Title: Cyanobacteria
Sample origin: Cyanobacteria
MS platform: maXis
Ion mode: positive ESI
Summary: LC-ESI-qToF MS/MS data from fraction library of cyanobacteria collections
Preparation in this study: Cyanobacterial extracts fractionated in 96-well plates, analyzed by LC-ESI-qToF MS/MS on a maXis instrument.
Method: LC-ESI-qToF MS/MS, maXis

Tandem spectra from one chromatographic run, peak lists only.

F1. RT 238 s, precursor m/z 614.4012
80.982	9
99.007	8
100.111	32
100.133	7
101.115	7
137.017	7
142.120	11
156.139	18
158.078	7
159.066	19
171.065	14
171.787	9
186.078	7
200.056	7
200.163	7
210.144	14
228.152	11
273.151	7
286.166	19
287.230	9
298.163	7
301.242	15
310.162	11
311.162	11
312.181	60
313.178	18
314.159	100
314.223	11
315.162	57
316.160	15
326.158	22
327.163	15
439.275	14
457.316	9
501.284	8
522.821	7

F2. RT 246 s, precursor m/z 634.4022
95.085	7
100.113	7
118.085	7
125.025	15
140.069	9
178.120	7
182.149	8
196.145	9
198.146	7
210.148	19
223.056	13
225.072	61
226.075	9
227.085	22
232.131	13
236.132	7
239.056	7
241.065	19
242.080	9
242.182	8
250.142	11
285.225	7
306.071	9
352.169	30
354.193	12
355.190	13
368.168	9
377.234	10
380.199	18
477.261	7
479.273	19
481.256	8
495.273	8
521.197	7
632.384	15
634.401	100

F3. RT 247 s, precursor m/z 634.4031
103.046	5
106.018	6
173.096	5
182.153	9
196.095	5
210.148	13
212.193	5
225.074	20
226.078	7
226.952	5
227.082	10
232.126	7
241.069	18
250.108	5
268.149	6
276.172	6
280.149	5
282.174	6
293.148	5
303.150	6
330.243	5
351.163	6
352.169	20
353.179	7
354.183	6
368.162	15
377.239	7
380.202	17
423.075	5
478.217	5
495.269	10
542.368	5
543.732	6
631.081	5
632.388	21
634.402	100

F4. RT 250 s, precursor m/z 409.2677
86.003	6
111.078	6
119.084	6
150.096	11
151.110	7
154.080	6
199.142	7
203.113	8
204.959	8
212.025	6
214.913	6
216.146	7
223.107	6
227.112	6
231.873	7
235.124	6
244.052	7
263.174	7
271.311	7
271.951	6
275.072	9
285.084	8
291.298	9
299.026	8
310.210	9
314.069	8
325.903	7
328.228	6
329.249	8
333.150	6
349.174	7
350.183	6
364.149	7
375.181	6
400.149	8
409.265	100

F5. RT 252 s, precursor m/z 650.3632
100.117	10
168.095	9
169.045	10
175.952	9
182.155	9
184.131	9
185.075	10
196.095	10
206.123	10
211.154	9
222.121	9
225.070	15
241.068	13
250.148	10
251.139	10
268.144	13
303.004	9
329.687	11
335.053	11
352.172	23
368.167	15
370.179	14
405.240	12
410.346	9
479.261	17
490.298	10
532.323	10
559.062	10
559.806	13
560.324	10
579.396	11
586.354	13
596.538	11
632.419	9
648.395	13
650.364	100

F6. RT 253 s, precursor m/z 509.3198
100.113	14
175.158	7
186.138	11
201.087	7
210.154	11
226.072	7
243.039	9
259.060	7
278.183	7
302.966	7
309.055	9
316.139	6
318.014	7
321.195	8
339.189	31
340.193	8
341.238	7
384.284	10
388.870	9
397.224	7
397.359	7
398.089	8
400.866	6
401.998	8
405.269	13
406.103	7
414.007	6
421.206	8
440.310	10
445.845	7
449.403	7
482.169	9
487.775	10
506.310	10
507.295	7
509.321	100

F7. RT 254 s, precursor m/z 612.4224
52.997	7
100.110	7
131.108	7
155.070	7
156.141	13
158.973	9
166.032	14
184.046	9
185.081	7
210.147	18
211.149	7
232.907	8
233.144	8
237.139	7
241.923	6
301.245	10
310.164	10
312.178	100
312.244	9
313.187	39
314.166	7
326.145	7
328.170	6
341.209	7
343.245	9
381.243	7
401.276	8
448.977	7
496.243	7
498.796	7
532.141	7
537.360	7
547.717	8
555.102	6
559.547	7
575.134	7

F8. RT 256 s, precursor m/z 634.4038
100.111	6
125.019	7
156.138	7
161.055	6
201.878	9
210.147	26
211.156	8
212.005	7
223.056	10
225.071	84
227.079	6
228.161	7
232.137	16
241.068	13
284.184	10
312.186	7
326.657	8
332.899	6
341.315	6
349.023	11
352.167	38
353.182	11
356.265	6
368.164	16
399.213	6
408.096	23
409.294	7
410.101	7
441.735	6
479.272	10
480.275	7
532.278	6
587.963	6
597.112	14
632.380	9
634.402	100

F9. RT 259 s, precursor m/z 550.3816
100.107	6
141.052	18
141.070	6
168.098	5
169.106	5
178.082	4
185.121	5
196.100	8
200.164	4
228.151	5
250.140	14
264.163	6
268.149	16
269.158	5
277.968	6
281.213	6
288.161	6
291.159	6
300.905	6
302.080	5
353.102	7
353.199	5
395.249	9
396.250	6
408.888	6
417.839	6
448.143	7
450.336	12
451.315	5
471.820	5
527.003	6
548.356	5
550.382	100

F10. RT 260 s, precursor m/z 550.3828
100.111	2
108.992	2
141.053	16
142.050	2
156.138	3
159.068	2
168.098	14
178.081	4
178.120	4
179.123	2
196.095	5
200.166	5
201.170	2
217.125	2
228.157	3
229.163	2
250.141	13
251.145	3
268.150	14
269.158	3
278.868	2
295.194	2
295.218	2
311.257	2
356.914	2
367.167	2
387.424	2
395.252	2
448.244	2
450.328	2
474.899	2
502.279	2
512.699	2
514.124	2
548.345	2
550.383	100

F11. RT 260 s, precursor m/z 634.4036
178.081	5
182.158	5
210.147	44
211.996	15
220.037	8
225.072	50
226.078	7
226.950	10
229.162	8
233.126	6
241.069	15
250.140	6
300.180	6
305.184	5
312.182	9
347.025	6
350.158	9
351.162	7
352.174	37
353.183	9
368.165	13
398.042	5
408.097	53
409.100	8
410.102	20
411.100	9
425.971	6
479.274	14
539.076	7
539.763	5
597.108	12
598.114	13
599.114	8
622.824	7
632.384	16
634.404	100

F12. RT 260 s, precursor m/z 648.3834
100.107	7
141.053	8
156.137	8
166.088	7
168.095	7
178.097	7
199.800	7
200.163	7
210.149	40
221.946	6
222.047	8
223.066	6
225.089	8
228.157	6
232.155	6
239.052	29
241.064	9
243.086	8
261.118	7
270.080	7
353.106	7
366.153	9
367.154	6
368.169	15
369.165	6
370.187	6
423.833	6
428.394	7
446.821	9
479.272	9
506.310	6
507.780	6
545.038	6
558.234	10
612.383	6
648.379	100

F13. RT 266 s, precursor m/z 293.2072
107.087	6
110.950	7
135.076	6
137.026	6
140.105	8
157.139	6
158.888	5
158.956	5
160.133	7
170.890	8
175.113	7
179.097	6
191.138	6
200.059	6
200.166	8
200.938	7
204.082	6
212.902	7
213.748	6
217.046	6
217.976	6
218.123	6
224.170	6
228.154	6
242.097	8
242.143	6
250.953	5
259.965	6
266.976	7
273.216	5
275.197	5
275.710	7
276.187	5
277.183	10
291.193	11
293.209	100

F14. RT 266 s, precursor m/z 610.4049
100.112	8
100.120	9
114.056	10
156.137	9
185.078	17
210.080	10
210.145	50
211.166	10
212.096	19
237.130	10
259.151	10
282.179	9
301.247	9
310.163	14
311.201	8
312.132	9
312.180	100
313.186	28
325.171	19
328.842	10
329.176	12
339.198	10
343.135	11
347.210	10
366.127	11
368.221	9
386.876	9
388.155	27
487.878	10
510.790	10
511.371	8
520.957	10
531.275	9
566.356	13
577.172	9
608.396	20

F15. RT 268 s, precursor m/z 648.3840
100.111	6
118.122	2
120.990	4
128.106	3
156.136	7
168.100	3
171.064	4
178.117	2
182.154	3
199.058	3
210.149	51
211.154	5
221.042	6
232.129	2
239.051	58
239.161	2
240.055	5
241.068	24
257.063	4
277.182	2
326.156	3
327.156	2
328.171	2
348.141	6
355.264	3
366.152	27
367.154	8
368.167	19
369.174	6
377.242	2
378.243	4
493.249	5
494.256	3
495.265	9
496.269	2
648.383	100

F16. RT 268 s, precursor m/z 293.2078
77.985	8
91.053	8
109.063	8
147.112	8
149.093	9
156.143	7
183.114	9
188.965	9
195.132	11
204.093	7
205.971	9
214.919	7
228.157	7
234.115	7
247.162	7
254.125	9
255.113	8
269.103	8
273.184	11
275.198	7
277.186	10
284.173	8
291.193	8
291.271	10
293.208	100

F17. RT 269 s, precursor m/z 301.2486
146.117	9
156.136	100
157.142	7
165.094	9
173.133	9
194.080	8
209.134	9
217.116	7
220.942	7
221.126	8
224.170	10
239.108	9
245.163	7
258.926	16
284.255	8
286.936	10
293.180	8
299.240	6
301.252	6

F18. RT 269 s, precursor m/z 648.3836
79.901	2
122.091	1
125.099	1
156.139	5
171.064	3
178.083	1
183.159	2
210.148	30
211.148	4
221.038	6
228.846	2
232.128	3
233.135	2
239.052	35
240.054	5
241.069	9
242.070	2
250.140	3
257.066	3
268.986	1
298.166	2
326.156	3
348.140	3
349.152	2
355.247	2
366.152	21
367.154	2
368.167	9
369.165	2
378.239	1
379.190	2
463.134	2
493.253	5
494.250	4
495.270	3
648.383	100

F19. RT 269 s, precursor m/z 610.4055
100.110	13
153.994	8
157.087	16
166.034	6
184.041	12
185.081	7
198.060	7
210.145	20
211.150	7
211.995	14
213.102	6
228.159	7
230.112	8
234.051	13
236.127	7
250.046	7
278.170	7
309.178	6
310.161	10
311.167	7
312.179	100
320.878	6
353.967	7
366.226	7
386.148	6
388.156	27
389.156	20
394.089	6
398.821	6
423.112	8
466.367	7
512.289	6
513.677	6
550.381	7
566.341	7
608.386	7

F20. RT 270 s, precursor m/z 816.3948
189.011	6
197.116	6
201.093	6
238.041	8
269.123	10
301.188	7
301.246	7
309.104	7
333.161	6
482.314	7
514.263	7
517.255	7
543.797	7
545.084	12
549.097	6
550.383	7
552.381	7
557.205	6
621.349	7
645.180	8
684.622	7
688.345	8
692.676	7
701.758	9
705.691	6
711.063	6
719.276	7
722.632	8
723.863	7
730.368	8
743.324	9
752.184	10
781.344	9
802.341	11
813.997	7
816.393	100

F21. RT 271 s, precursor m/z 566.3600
158.958	23
184.042	33
216.922	28
241.103	30
258.183	33
259.965	23
262.155	27
293.204	52
305.163	23
328.192	25
334.041	23
355.057	50
360.123	37
377.025	22
377.057	25
379.415	28
402.130	100
403.134	42
418.124	22
422.208	25
425.133	30
438.103	19
445.123	35
456.107	33
458.909	23
489.152	27
497.104	23
531.122	99
532.117	16
534.116	19
547.391	25
548.397	23
563.272	29

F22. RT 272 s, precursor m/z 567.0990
172.005	5
184.038	5
210.154	5
211.996	5
266.041	9
281.142	6
282.004	6
289.981	7
293.206	9
295.159	5
296.172	6
360.121	38
361.136	5
362.119	6
364.122	5
377.021	5
379.271	6
396.114	6
397.208	6
402.132	34
403.140	5
410.124	8
414.132	6
429.144	6
429.283	6
434.931	5
473.100	6
487.117	6
512.229	8
522.106	5
526.330	6
531.122	29
532.131	15
533.115	7
533.169	6
567.099	100

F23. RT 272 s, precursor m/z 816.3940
196.131	7
243.722	6
247.089	7
274.933	6
315.177	6
387.235	6
411.915	6
427.203	5
526.257	4
545.311	6
549.385	5
654.769	6
676.381	5
685.330	5
685.371	5
692.434	5
733.043	6
735.864	5
772.312	4
816.391	100

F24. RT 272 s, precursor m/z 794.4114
126.055	6
134.092	6
136.074	8
195.108	7
248.148	6
261.123	7
283.155	5
291.165	8
292.133	35
293.133	7
309.178	6
310.141	6
310.181	6
311.133	8
369.084	6
382.059	7
406.232	22
407.225	4
408.234	6
480.920	7
485.269	10
503.282	100
504.285	38
505.286	14
507.815	6
523.175	7
548.201	6
619.722	7
651.026	6
702.289	7
711.057	6
754.483	8
794.407	25

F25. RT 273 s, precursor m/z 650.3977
182.154	5
196.103	4
210.149	12
211.152	12
214.079	4
223.997	4
225.067	8
228.154	4
239.050	20
240.053	5
241.068	35
242.068	8
243.092	4
250.141	5
257.069	5
275.118	4
275.170	6
306.123	4
315.184	6
339.157	4
342.136	4
366.148	17
367.156	4
367.209	4
368.164	21
377.236	9
417.180	4
479.276	5
495.263	9
517.079	4
561.729	4
577.256	4
606.361	5
647.438	9
648.382	62
650.398	100

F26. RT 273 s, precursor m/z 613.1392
100.117	8
143.089	6
156.136	14
157.085	17
157.139	11
185.078	6
186.078	6
200.160	7
210.146	17
212.000	6
212.072	6
213.105	7
229.159	7
230.106	6
234.056	8
235.063	6
256.842	7
301.236	7
303.170	9
310.160	16
312.179	100
313.181	24
314.181	7
334.103	10
363.042	7
366.085	6
387.318	7
388.155	35
389.158	14
390.151	7
402.063	6
422.119	13
424.114	8
467.304	9
611.117	23
613.139	44

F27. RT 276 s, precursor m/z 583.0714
182.184	11
200.166	7
210.995	7
222.908	8
227.091	13
261.102	8
283.148	9
292.202	8
307.078	7
313.180	11
315.001	7
329.091	9
334.751	8
337.126	8
342.873	9
376.250	8
377.166	9
385.831	10
394.191	8
399.190	9
411.125	8
422.204	7
442.050	12
447.890	10
463.213	9
469.022	9
474.799	9
475.819	7
534.274	10
547.087	8
548.272	8
566.347	9
567.342	7
581.050	16
581.132	7
583.071	100

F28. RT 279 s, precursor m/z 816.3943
162.029	2
265.041	2
282.168	2
292.144	2
293.122	2
314.115	2
341.143	2
356.138	2
374.114	2
375.058	2
407.187	2
428.208	2
456.252	2
461.839	2
465.181	2
481.261	2
525.264	6
526.271	5
537.296	2
546.270	2
560.089	2
594.297	2
596.373	2
609.288	2
643.283	2
667.956	2
671.278	2
680.286	2
689.286	3
734.748	2
743.172	2
794.434	2
796.624	2
806.021	2
813.895	3
816.393	100

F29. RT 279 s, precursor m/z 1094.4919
166.044	10
178.081	8
250.146	7
395.239	5
396.253	7
426.472	7
523.103	7
531.117	13
533.118	5
535.107	6
550.381	100
550.866	8
551.390	30
552.378	9
553.420	10
565.082	13
566.101	7
567.097	78
568.102	38
569.097	35
569.493	4
570.099	16
571.085	19
572.093	6
578.342	6
622.060	5
764.242	7
817.400	6
818.433	9
857.057	6
949.894	8
1014.205	7
1017.967	7

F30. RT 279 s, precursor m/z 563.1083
105.070	7
114.003	6
153.996	11
166.029	11
172.001	9
184.045	9
204.105	6
206.026	5
220.933	7
248.034	7
270.097	6
291.913	5
296.173	5
305.059	6
319.012	14
334.046	7
360.124	24
363.009	13
377.026	23
387.056	5
394.086	10
402.134	100
403.132	10
436.096	14
437.109	6
445.117	15
458.666	5
487.135	11
497.477	6
531.120	58
532.133	18
545.117	24
547.122	9
548.129	6
561.340	7
563.112	6

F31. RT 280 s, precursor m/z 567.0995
136.045	1
173.998	1
206.019	1
248.032	3
264.026	1
266.044	2
291.023	2
291.159	1
319.020	3
333.037	1
360.123	8
361.130	4
363.006	1
364.020	1
377.024	3
378.023	1
393.020	1
394.018	1
402.132	31
403.134	7
405.133	1
418.110	2
429.141	1
436.097	5
438.090	1
445.124	3
487.136	4
531.123	19
531.302	1
532.125	5
533.113	3
547.113	1
564.078	2
565.083	21
565.331	1
567.098	100

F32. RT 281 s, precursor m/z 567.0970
184.039	4
206.019	2
248.033	3
279.051	2
319.017	5
320.016	3
360.125	6
361.126	4
363.006	5
377.024	10
394.083	10
395.088	3
396.082	3
402.134	29
403.137	6
404.129	2
415.069	3
416.697	2
418.117	2
436.093	9
436.406	2
437.096	2
438.091	8
440.101	2
445.123	2
446.125	3
452.079	2
487.130	2
488.137	2
531.122	21
532.126	9
533.114	2
536.821	2
565.083	62
565.206	3
567.095	100

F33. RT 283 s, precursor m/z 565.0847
166.036	5
193.055	5
206.026	12
248.030	8
249.043	5
249.156	5
266.043	6
274.059	4
297.891	5
303.087	5
319.018	6
347.069	5
348.078	5
360.124	17
377.022	15
393.003	5
394.086	10
395.097	11
396.081	9
402.134	35
412.062	7
436.096	33
437.100	7
438.094	14
439.103	7
446.127	5
455.309	5
464.089	6
479.083	5
480.476	6
503.095	5
531.124	33
533.129	7
534.117	5
545.131	5
565.084	100

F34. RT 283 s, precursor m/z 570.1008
140.055	11
226.962	11
275.039	11
275.088	8
310.018	8
333.042	8
334.027	14
343.054	9
354.067	10
360.127	22
360.183	9
361.131	14
363.010	12
364.020	9
394.033	8
396.079	16
398.097	9
402.134	61
403.138	15
405.138	9
419.118	9
420.872	8
438.095	15
439.126	8
444.930	9
478.083	9
482.087	9
487.139	10
499.125	9
531.123	25
532.122	9
533.127	14
534.123	9
567.093	100
568.102	61
570.107	19

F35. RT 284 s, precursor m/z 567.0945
226.953	6
250.053	5
266.065	8
272.105	6
291.021	6
294.940	6
333.043	7
335.228	7
348.840	5
359.186	6
360.128	9
361.122	9
362.923	11
363.006	7
377.028	12
394.086	20
395.045	6
395.096	7
396.079	8
398.065	5
402.135	34
402.190	7
403.130	8
436.092	21
457.115	6
458.205	9
479.082	9
487.133	10
502.095	7
520.976	6
531.120	16
533.126	12
548.108	6
565.082	64
565.319	6
567.097	100

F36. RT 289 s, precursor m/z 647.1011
141.053	21
168.096	66
173.080	23
178.099	26
196.093	31
210.150	50
212.162	45
212.996	41
213.166	27
228.159	21
239.099	22
241.064	65
250.138	78
256.157	32
268.152	100
292.161	27
312.173	21
313.184	25
363.047	46
366.149	28
368.167	49
395.253	43
422.120	70
423.304	21
458.124	29
487.112	22
532.802	21
537.344	38
538.367	33
543.700	24
551.352	27
606.412	33
611.118	48
632.392	21
643.421	24
647.102	63

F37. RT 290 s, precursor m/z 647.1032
114.056	16
141.051	43
156.155	12
168.102	16
178.087	13
210.148	33
228.157	22
234.145	31
235.061	13
239.055	25
240.063	12
241.068	27
242.073	13
250.140	30
268.153	26
269.152	12
278.217	14
363.041	16
368.163	44
369.166	14
373.818	16
379.174	12
394.094	16
395.258	16
422.113	100
423.123	16
424.120	27
437.305	13
468.850	14
477.122	14
493.256	14
506.364	13
537.347	13
611.123	20
613.106	16
647.109	47

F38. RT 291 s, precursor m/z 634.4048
156.135	4
157.083	1
166.090	1
210.146	11
211.151	2
211.191	1
223.058	3
225.072	37
226.079	5
227.078	1
232.128	2
233.133	2
238.100	1
251.139	1
267.199	1
297.928	1
312.183	1
350.193	1
351.152	2
352.173	17
353.175	6
354.175	2
355.261	1
365.196	1
377.242	2
383.165	2
423.281	2
479.274	5
480.273	2
481.269	1
507.264	1
509.319	1
510.255	1
527.586	1
632.388	5
634.403	100

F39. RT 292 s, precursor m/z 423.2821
104.069	5
152.053	5
162.087	4
163.074	4
184.037	3
231.170	4
235.081	3
244.137	4
288.923	3
302.851	4
307.863	3
313.250	3
323.229	18
324.232	5
325.252	5
338.073	3
339.050	5
348.197	4
349.077	4
353.165	4
357.174	3
358.180	4
362.214	3
363.712	4
374.857	4
405.139	7
423.282	100

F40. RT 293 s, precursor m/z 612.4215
100.111	7
101.111	2
114.132	2
146.114	3
156.136	11
157.082	8
157.116	2
157.142	5
175.089	3
177.905	3
185.081	6
196.136	2
197.113	3
210.148	33
211.153	3
228.159	4
250.055	2
271.905	3
284.185	2
285.181	3
293.199	3
301.237	5
310.162	8
311.175	2
312.180	100
313.183	22
314.188	4
358.881	3
388.156	2
439.288	3
504.814	2
507.246	3
512.806	2
526.832	2
566.346	2
610.816	3
